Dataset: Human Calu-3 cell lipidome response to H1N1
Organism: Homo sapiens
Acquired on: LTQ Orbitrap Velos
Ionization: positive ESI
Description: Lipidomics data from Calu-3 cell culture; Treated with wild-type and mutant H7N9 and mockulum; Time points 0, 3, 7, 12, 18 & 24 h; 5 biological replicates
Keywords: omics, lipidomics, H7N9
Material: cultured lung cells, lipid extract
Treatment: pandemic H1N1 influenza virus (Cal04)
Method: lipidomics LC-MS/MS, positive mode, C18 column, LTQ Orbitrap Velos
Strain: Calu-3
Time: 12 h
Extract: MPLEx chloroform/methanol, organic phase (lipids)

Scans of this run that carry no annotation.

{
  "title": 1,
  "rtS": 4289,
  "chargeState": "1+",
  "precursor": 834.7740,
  "mzs": [104.913,131.071,143.996,166.000,174.851,184.070,185.074,186.074,187.077,249.816,314.898,398.990,477.158,549.472,794.582],
  "intensities": [0.04,0.05,0.06,0.04,0.04,1.00,0.19,0.21,0.08,0.04,0.05,0.09,0.04,0.06,0.04]
}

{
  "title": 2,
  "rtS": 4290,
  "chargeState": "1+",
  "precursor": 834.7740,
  "mzs": [184.147,185.007,253.215,287.311,339.359,435.281,467.441,511.335,535.630,538.484,548.469,556.254,563.795,577.816,578.755,592.622,596.613,607.462,635.594,702.725,716.990,734.669,735.487,738.618,747.550,761.005,761.995,774.438,775.618,791.911,795.811,798.865,813.209,814.011,816.926,819.978],
  "intensities": [0.55,0.25,0.35,0.09,0.11,0.24,0.20,0.16,0.11,0.08,0.28,0.27,0.54,0.17,0.69,0.16,0.21,0.20,1.00,0.76,0.44,0.28,0.09,0.24,0.17,0.13,0.14,0.34,0.21,0.56,0.16,0.20,0.29,0.19,0.33,0.26]
}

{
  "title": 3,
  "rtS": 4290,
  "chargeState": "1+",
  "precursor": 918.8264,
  "mzs": [95.084,96.088,97.100,98.103,107.084,109.100,110.104,111.115,121.100,122.102,123.115,124.119,135.115,136.119,137.130,149.130,163.145,184.069,265.249,266.252,267.256,279.263,339.287,590.514,591.512,593.536,603.525,604.530,605.532,617.539,618.545,619.548,631.554,632.563,633.563,771.641],
  "intensities": [0.34,0.07,0.19,0.05,0.06,0.27,0.07,0.15,0.16,0.05,0.11,0.06,0.16,0.09,0.07,0.11,0.05,0.10,0.20,0.16,0.05,0.06,0.05,0.13,0.17,0.05,0.16,0.51,0.50,0.28,0.91,1.00,0.05,0.11,0.12,0.06]
}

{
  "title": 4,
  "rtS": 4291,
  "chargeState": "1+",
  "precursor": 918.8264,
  "mzs": [565.649,576.517,577.575,578.587,579.662,586.556,589.613,590.581,591.609,592.656,593.688,602.664,603.580,604.585,605.558,606.668,617.586,618.610,619.594,620.723,621.711,629.648,630.638,631.646,632.707,633.697,635.609,636.547,644.569,645.635,646.663,647.650,883.299,883.931,900.909,901.873],
  "intensities": [0.01,0.02,0.02,0.03,0.03,0.01,0.05,0.17,0.16,0.04,0.04,0.02,0.12,0.50,0.53,0.02,0.23,0.80,1.00,0.04,0.03,0.01,0.02,0.07,0.09,0.16,0.02,0.01,0.02,0.03,0.03,0.04,0.01,0.04,0.03,0.69]
}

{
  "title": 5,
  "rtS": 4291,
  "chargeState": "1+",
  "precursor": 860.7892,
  "mzs": [195.082,313.381,339.215,410.366,433.430,436.219,529.640,530.602,547.600,548.738,551.832,557.648,566.232,575.708,576.776,577.534,578.561,580.466,594.538,603.563,604.554,605.550,606.681,608.684,621.513,632.869,642.427,712.980,739.539,766.756,789.843,800.193,824.966,827.924,830.686,842.855],
  "intensities": [0.02,0.05,0.02,0.02,0.02,0.03,0.06,0.07,0.02,0.08,0.03,0.08,0.02,0.20,0.31,0.21,0.79,0.15,0.02,0.43,1.00,0.16,0.16,0.03,0.09,0.04,0.03,0.05,0.03,0.04,0.04,0.06,0.09,0.02,0.04,0.24]
}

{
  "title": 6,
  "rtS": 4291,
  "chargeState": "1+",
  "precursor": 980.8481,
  "mzs": [91.053,93.069,95.084,97.100,105.069,107.084,109.100,111.115,119.084,121.100,123.115,131.084,133.099,135.115,137.131,145.099,147.115,149.130,161.130,163.146,203.176,247.239,265.249,293.280,315.263,339.284,343.295,599.494,603.526,627.525,631.557,653.540,657.569,681.572,683.588,685.604],
  "intensities": [0.18,0.25,0.68,0.25,0.17,0.22,0.48,0.14,0.19,0.48,0.22,0.17,0.19,0.40,0.10,0.14,0.13,0.22,0.11,0.14,0.13,0.11,0.34,0.12,0.13,0.18,0.18,0.15,0.43,0.11,0.50,0.43,0.12,1.00,0.23,0.11]
}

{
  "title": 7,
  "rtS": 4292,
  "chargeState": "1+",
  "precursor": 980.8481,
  "mzs": [313.018,399.328,574.440,576.641,577.706,597.654,599.612,601.720,603.587,625.589,627.663,629.666,631.616,633.829,634.633,635.737,653.702,655.683,657.656,681.719,683.772,685.734,709.719,895.468,920.890,945.876,962.048,963.858,964.992],
  "intensities": [0.01,0.01,0.02,0.02,0.01,0.01,0.01,0.02,0.12,0.02,0.01,0.02,0.16,0.04,0.04,0.06,0.11,0.02,0.02,0.29,0.04,0.04,0.02,0.01,0.01,0.07,0.04,1.00,0.02]
}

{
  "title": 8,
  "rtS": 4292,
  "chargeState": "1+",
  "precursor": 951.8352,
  "mzs": [298.286,304.937,421.202,493.665,519.341,555.608,561.148,571.910,573.266,574.425,585.793,597.512,602.495,606.461,650.183,652.355,655.769,669.542,713.358,723.352,757.183,765.278,781.433,813.181,866.698,891.516,895.768,897.931,904.304,908.920,916.126,917.026,927.078,933.854,935.198,950.023],
  "intensities": [0.05,0.05,0.05,0.06,0.06,0.10,0.04,0.06,0.10,0.10,0.08,0.10,0.04,0.14,0.06,0.06,0.17,0.13,0.10,0.10,0.05,0.13,0.10,0.10,0.06,0.18,0.06,0.14,0.28,0.31,0.14,0.09,0.05,1.00,0.19,0.05]
}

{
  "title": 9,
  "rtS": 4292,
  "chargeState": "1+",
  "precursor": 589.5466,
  "mzs": [91.053,93.069,95.084,97.064,97.100,99.079,107.084,109.100,111.079,111.115,113.095,119.084,121.099,123.115,125.094,125.131,135.115,137.131,139.110,149.130,151.146,153.125,163.146,165.161,177.161,191.176,233.222,247.239,265.248,323.289,429.944],
  "intensities": [0.01,0.13,0.46,0.02,1.00,0.01,0.12,0.29,0.02,0.36,0.01,0.01,0.24,0.12,0.01,0.04,0.21,0.05,0.02,0.11,0.04,0.02,0.04,0.02,0.02,0.01,0.01,0.03,0.03,0.02,0.01]
}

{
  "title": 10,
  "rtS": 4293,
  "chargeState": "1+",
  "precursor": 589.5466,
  "mzs": [121.114,135.096,137.145,149.045,163.120,165.111,167.086,177.143,179.212,191.185,205.210,219.149,223.271,233.262,237.267,245.255,247.256,248.214,249.312,251.244,261.276,265.213,279.270,289.251,307.248,313.336,321.317,323.378,325.357,335.400,339.300,347.379,497.707,515.630,533.619,571.628],
  "intensities": [0.04,0.14,0.09,0.12,0.11,0.08,0.03,0.09,0.04,0.06,0.10,0.09,0.03,0.11,0.03,0.04,0.11,0.03,0.05,0.25,0.04,0.54,0.05,0.46,1.00,0.03,0.12,0.13,0.06,0.04,0.10,0.03,0.04,0.16,0.06,0.05]
}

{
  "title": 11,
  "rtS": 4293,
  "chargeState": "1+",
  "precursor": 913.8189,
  "mzs": [95.084,97.100,104.106,109.100,123.115,157.159,172.871,184.070,185.073,315.262,316.268,317.394,343.285,412.832,628.526,629.527,631.489,720.128,800.783,903.543],
  "intensities": [0.07,0.05,0.04,0.09,0.04,0.03,0.04,1.00,0.08,0.08,0.10,0.03,0.03,0.03,0.06,0.07,0.04,0.03,0.03,0.03]
}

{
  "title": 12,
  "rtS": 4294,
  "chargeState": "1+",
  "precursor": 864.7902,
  "mzs": [95.084,97.100,109.100,111.115,121.099,121.842,123.115,125.131,135.115,137.130,149.131,151.146,165.162,239.233,247.237,251.234,253.250,265.248,267.264,313.270,327.284,391.887,477.005,501.053,537.480,549.481,551.494,563.493,565.510,577.510,579.526,591.525,593.542,605.541,619.562,723.896],
  "intensities": [0.20,0.10,0.19,0.06,0.05,0.02,0.10,0.02,0.07,0.05,0.03,0.04,0.02,0.15,0.04,0.02,0.03,0.11,0.03,0.05,0.02,0.02,0.02,0.01,0.04,0.03,0.22,0.30,0.64,0.57,0.18,1.00,0.03,0.10,0.02,0.01]
}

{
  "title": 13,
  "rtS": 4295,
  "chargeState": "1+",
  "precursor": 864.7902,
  "mzs": [523.654,537.626,549.634,551.624,560.599,563.556,565.563,566.345,577.553,578.696,579.555,591.576,592.584,593.734,605.636,619.595,847.740,864.801],
  "intensities": [0.01,0.03,0.02,0.32,0.01,0.36,0.74,0.03,0.57,0.01,0.26,1.00,0.03,0.05,0.10,0.04,0.21,0.21]
}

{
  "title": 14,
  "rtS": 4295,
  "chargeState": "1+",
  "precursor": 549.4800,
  "mzs": [91.053,93.069,95.084,97.063,97.100,99.079,107.084,109.100,111.079,111.115,113.094,121.099,123.115,125.094,125.131,135.115,137.131,139.110,149.130,151.146,153.124,163.146,165.161,167.143,177.161,181.906,193.192,211.203,219.208,237.218,239.233,247.239,265.249,371.358,544.667,549.479],
  "intensities": [0.01,0.11,0.85,0.03,0.38,0.04,0.08,0.53,0.04,0.21,0.02,0.33,0.31,0.03,0.03,0.33,0.18,0.04,0.16,0.04,0.03,0.07,0.03,0.01,0.02,0.01,0.02,0.11,0.08,0.13,0.08,0.05,0.11,0.01,0.01,1.00]
}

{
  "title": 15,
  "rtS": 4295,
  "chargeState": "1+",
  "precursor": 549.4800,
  "mzs": [121.144,123.161,135.081,137.127,149.095,151.154,163.201,167.209,193.105,195.185,201.081,209.211,211.197,219.193,221.213,237.209,239.237,247.281,265.238,266.316,269.229,285.306,293.206,311.206,313.301,321.386,475.569,531.648,532.382],
  "intensities": [0.13,0.17,0.16,0.15,0.19,0.05,0.11,0.04,0.04,0.04,0.03,0.04,0.61,0.31,0.06,0.92,0.50,0.21,1.00,0.05,0.06,0.16,0.18,0.03,0.46,0.28,0.25,0.04,0.03]
}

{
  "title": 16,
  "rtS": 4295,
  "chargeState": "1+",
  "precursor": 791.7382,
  "mzs": [95.084,97.100,109.099,111.115,119.940,184.070,229.213,257.244,285.236,408.448,448.934,453.519,513.359,523.465,540.158,563.532,689.063,758.770],
  "intensities": [0.10,0.50,0.08,0.30,0.07,0.40,1.00,0.73,0.08,0.06,0.08,0.06,0.08,0.11,0.07,0.08,0.06,0.07]
}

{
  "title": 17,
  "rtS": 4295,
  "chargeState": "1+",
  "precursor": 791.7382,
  "mzs": [229.273,257.257,281.328,479.507,507.537,509.556,523.479,535.532,536.338,537.584,549.555,563.530,564.498,591.687],
  "intensities": [0.01,0.01,0.01,0.02,0.01,0.08,0.23,1.00,0.02,0.04,0.03,0.83,0.02,0.03]
}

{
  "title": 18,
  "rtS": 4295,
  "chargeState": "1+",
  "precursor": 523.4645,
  "mzs": [95.084,97.100,109.100,111.115,123.115,125.131,129.913,129.950,137.130,151.146,193.192,211.202,221.222,224.974,239.233,266.999,291.944,309.871,326.706,331.074,396.107,435.134,523.464],
  "intensities": [0.81,0.23,0.55,0.14,0.32,0.02,0.01,0.01,0.16,0.06,0.04,0.24,0.02,0.01,0.16,0.01,0.01,0.01,0.01,0.01,0.01,0.01,1.00]
}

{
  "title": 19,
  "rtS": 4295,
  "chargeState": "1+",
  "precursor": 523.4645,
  "mzs": [109.015,123.084,125.107,136.960,139.109,151.105,211.129,239.144,267.218,308.079,388.157,514.962],
  "intensities": [0.04,0.12,0.02,0.06,0.02,0.06,1.00,0.77,0.03,0.02,0.02,0.02]
}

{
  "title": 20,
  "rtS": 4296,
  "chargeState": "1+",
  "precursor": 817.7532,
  "mzs": [93.069,95.084,97.100,101.059,103.075,107.084,109.100,111.115,114.019,119.084,121.099,123.115,124.998,125.095,125.130,133.099,135.115,137.131,139.110,149.130,151.145,153.125,163.146,167.142,177.161,184.070,185.074,191.178,206.959,219.209,229.213,257.243,270.103,306.670,492.064,544.531],
  "intensities": [0.05,0.26,0.40,0.02,0.02,0.06,0.17,0.20,0.02,0.03,0.11,0.08,0.06,0.03,0.04,0.03,0.11,0.03,0.04,0.07,0.02,0.04,0.04,0.03,0.04,1.00,0.14,0.02,0.02,0.03,0.05,0.09,0.02,0.02,0.02,0.02]
}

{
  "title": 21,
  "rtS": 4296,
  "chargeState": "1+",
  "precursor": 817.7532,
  "mzs": [184.092,257.240,263.240,281.262,289.303,293.185,307.270,313.377,321.265,487.592,503.525,505.571,507.553,533.690,535.538,536.367,543.567,547.728,549.511,561.578,563.564,571.629,575.609,589.610,590.614,617.623,725.797,743.876,799.782],
  "intensities": [0.03,0.01,0.01,0.03,0.01,0.05,0.03,0.02,0.05,0.01,0.01,0.02,0.01,0.01,0.63,0.01,0.04,0.01,0.27,1.00,0.69,0.03,0.16,0.74,0.01,0.01,0.01,0.04,0.12]
}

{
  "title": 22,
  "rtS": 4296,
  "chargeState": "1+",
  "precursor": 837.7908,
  "mzs": [95.084,97.100,97.906,109.100,110.055,123.115,147.825,184.070,187.220,217.275,239.232,288.927,334.728,442.805,537.478,551.494,565.510,579.526,593.540,650.527,652.885,665.976,808.788],
  "intensities": [0.23,0.13,0.05,0.13,0.04,0.08,0.05,0.12,0.06,0.05,0.11,0.04,0.04,0.04,0.30,0.61,1.00,0.20,0.11,0.06,0.04,0.04,0.05]
}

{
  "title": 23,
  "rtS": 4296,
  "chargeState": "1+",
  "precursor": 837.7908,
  "mzs": [509.493,523.478,535.600,537.526,551.513,557.582,561.566,563.552,565.528,566.428,579.549,583.541,585.559,593.639,607.636,611.617,779.609,791.565,820.715,821.753],
  "intensities": [0.02,0.05,0.04,0.29,0.53,0.05,0.01,0.05,1.00,0.01,0.24,0.03,0.07,0.09,0.01,0.02,0.02,0.02,0.02,0.01]
}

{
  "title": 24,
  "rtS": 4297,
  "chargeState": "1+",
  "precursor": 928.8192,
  "mzs": [91.053,93.069,95.084,97.100,105.068,107.084,109.100,111.115,119.084,121.099,123.115,131.084,133.099,135.115,137.130,145.099,147.115,149.130,161.130,203.177,205.192,265.249,271.238,289.248,313.270,315.264,339.285,341.300,577.508,579.526,603.527,605.542,627.525,629.541,631.551,655.557],
  "intensities": [0.17,0.26,0.65,0.22,0.17,0.24,0.50,0.14,0.18,0.46,0.31,0.21,0.18,0.30,0.14,0.13,0.13,0.16,0.16,0.15,0.21,0.16,0.24,0.20,0.14,0.23,0.29,0.37,0.15,0.76,0.22,1.00,0.91,0.68,0.13,0.55]
}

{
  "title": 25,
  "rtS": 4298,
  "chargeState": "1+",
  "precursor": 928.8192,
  "mzs": [271.317,289.243,297.369,315.333,339.356,341.312,371.382,577.606,579.622,599.625,601.533,603.583,605.563,606.538,607.657,627.545,628.449,629.590,631.546,633.690,655.604,657.678,893.875,911.821,912.608],
  "intensities": [0.02,0.03,0.02,0.03,0.01,0.03,0.01,0.05,0.25,0.02,0.05,0.09,0.59,0.01,0.02,0.40,0.01,0.27,0.07,0.02,0.25,0.02,0.09,1.00,0.01]
}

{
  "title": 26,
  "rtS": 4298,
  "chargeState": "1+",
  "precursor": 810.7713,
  "mzs": [184.164,264.326,279.310,353.404,404.471,420.207,508.510,509.652,510.725,511.718,523.467,535.758,536.525,537.599,539.563,551.604,563.685,564.652,565.680,593.722,626.740,627.484,631.869,669.184,705.746,732.781,750.576,751.688,752.801,767.607,774.991,777.777,782.868,791.365,792.759,793.847],
  "intensities": [0.03,0.02,0.02,0.02,0.03,0.04,0.02,0.11,0.11,0.11,0.15,0.11,0.19,0.94,0.05,0.33,0.06,0.18,0.32,0.02,0.02,0.02,0.01,0.03,0.02,0.03,0.03,0.08,0.05,0.02,0.04,0.01,0.02,0.04,0.20,1.00]
}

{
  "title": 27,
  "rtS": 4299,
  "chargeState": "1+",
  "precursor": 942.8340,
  "mzs": [91.053,93.069,95.084,97.100,99.079,105.069,107.084,109.100,111.079,111.115,119.084,121.100,123.115,125.094,133.099,135.115,137.130,147.115,149.130,151.146,161.130,163.146,175.146,177.161,184.071,247.238,265.249,339.284,589.509,601.509,603.525,615.525,617.540,629.541,643.555,645.573],
  "intensities": [0.09,0.29,1.00,0.41,0.05,0.07,0.25,0.70,0.06,0.21,0.09,0.55,0.31,0.07,0.09,0.44,0.11,0.07,0.20,0.08,0.11,0.11,0.05,0.07,0.11,0.08,0.16,0.09,0.05,0.05,0.09,0.07,0.08,0.10,0.24,0.10]
}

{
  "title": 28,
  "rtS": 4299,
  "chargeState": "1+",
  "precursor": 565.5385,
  "mzs": [95.084,96.088,97.100,98.103,109.100,110.102,111.115,111.951,112.119,121.100,122.104,123.115,125.130,135.115,137.130,173.784,205.209,239.233,282.275,297.275,299.298,310.307,450.360,504.260,512.368],
  "intensities": [0.72,0.10,1.00,0.28,0.44,0.12,0.57,0.05,0.18,0.13,0.07,0.30,0.11,0.08,0.11,0.05,0.05,0.10,0.20,0.06,0.06,0.21,0.04,0.04,0.05]
}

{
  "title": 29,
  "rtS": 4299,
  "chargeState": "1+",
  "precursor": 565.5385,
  "mzs": [123.083,127.070,137.160,141.182,142.184,151.158,155.168,163.140,164.195,165.140,169.134,177.208,179.223,205.181,208.264,209.249,219.216,224.229,225.244,226.250,239.139,250.223,253.288,266.232,281.175,283.356,289.288,290.285,291.363,297.249,298.365,307.273,308.270,309.313,324.397,509.062],
  "intensities": [0.09,0.37,0.12,0.12,0.07,0.18,0.10,0.16,0.07,0.15,0.46,0.12,0.14,0.17,0.12,0.11,0.12,0.07,0.18,0.09,0.33,0.07,0.34,0.15,0.56,0.14,0.16,0.42,0.27,0.13,0.24,0.67,1.00,0.47,0.17,0.09]
}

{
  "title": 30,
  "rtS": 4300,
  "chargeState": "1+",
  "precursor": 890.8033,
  "mzs": [93.069,95.084,97.100,107.084,109.100,111.115,121.099,123.115,135.115,137.131,149.130,151.146,163.146,165.162,239.233,247.238,251.232,265.249,279.264,313.269,339.285,341.301,551.499,563.492,565.505,575.494,577.511,579.526,589.509,591.525,593.541,603.525,605.541,617.541,619.555,631.558],
  "intensities": [0.04,0.25,0.14,0.02,0.19,0.08,0.13,0.11,0.13,0.06,0.06,0.04,0.03,0.03,0.07,0.06,0.04,0.16,0.06,0.04,0.05,0.03,0.02,0.09,0.04,0.02,0.36,0.06,0.31,1.00,0.09,0.28,0.24,0.47,0.06,0.02]
}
